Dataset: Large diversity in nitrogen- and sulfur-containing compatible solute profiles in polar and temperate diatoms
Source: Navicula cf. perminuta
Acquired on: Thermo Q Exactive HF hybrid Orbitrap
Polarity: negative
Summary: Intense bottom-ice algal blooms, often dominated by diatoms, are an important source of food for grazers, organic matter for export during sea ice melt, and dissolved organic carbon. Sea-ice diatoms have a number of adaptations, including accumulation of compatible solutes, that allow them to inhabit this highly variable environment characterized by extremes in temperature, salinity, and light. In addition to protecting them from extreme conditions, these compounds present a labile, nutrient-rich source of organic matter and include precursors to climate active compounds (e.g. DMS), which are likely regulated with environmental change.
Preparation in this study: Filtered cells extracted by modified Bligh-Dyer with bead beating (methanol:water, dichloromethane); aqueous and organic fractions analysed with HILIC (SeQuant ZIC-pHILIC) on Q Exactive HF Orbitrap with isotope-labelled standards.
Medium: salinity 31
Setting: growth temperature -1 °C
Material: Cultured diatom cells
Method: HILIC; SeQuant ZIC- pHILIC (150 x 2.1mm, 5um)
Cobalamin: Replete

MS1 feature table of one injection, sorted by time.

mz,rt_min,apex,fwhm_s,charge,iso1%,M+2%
80.024,9.33,6.5e4,19,-,-,-
120.019,9.33,6.3e4,6,-,-,-
160.062,9.33,5.1e4,8,-,-,-
96.056,9.33,5.0e4,8,-,-,-
164.046,9.33,4.9e4,6,-,-,-
116.034,9.33,4.1e4,15,-,-,-
171.139,9.33,3.7e4,11,-,-,-
146.866,9.34,3.4e5,18,-,-,-
144.869,9.34,3.1e5,21,-,-,-
96.921,9.34,2.1e5,22,-,-,-
132.885,9.34,7.7e4,7,-,-,-
169.098,9.34,7.7e4,13,-,-,-
164.839,9.34,7.3e4,17,-,-,-
137.940,9.34,6.6e4,25,-,-,-
154.868,9.34,6.6e4,24,-,-,-
217.108,9.34,6.4e4,10,-,-,-
331.081,9.34,5.7e4,9,-,-,-
297.154,9.34,5.2e4,6,-,-,-
92.049,9.34,5.2e4,12,-,-,-
140.975,9.36,1.4e5,27,-,-,-
148.863,9.36,1.3e5,8,-,-,-
195.976,9.36,1.2e5,30,-,-,-
213.089,9.36,6.3e4,14,-,-,-
61.004,9.36,6.0e4,9,-,-,-
169.051,9.36,5.4e4,6,-,-,-
250.049,9.36,5.1e4,17,-,-,-
282.085,9.36,4.8e4,6,-,-,-
74.024,9.36,4.7e4,20,-,-,-
314.906,9.36,4.7e4,14,-,-,-
239.106,9.36,4.6e4,12,-,-,-
94.004,9.36,4.3e4,9,-,-,-
318.061,9.36,4.0e4,9,-,-,-
256.060,9.37,7.9e4,22,-,-,-
144.969,9.37,6.2e4,18,-,-,-
88.039,9.37,6.1e4,26,-,-,-
156.056,9.37,5.2e4,11,-,-,-
145.061,9.37,3.4e4,8,-,-,-
345.005,9.39,1.2e5,4,-,-,-
152.883,9.39,8.3e4,11,-,-,-
209.976,9.39,6.7e4,14,-,-,-
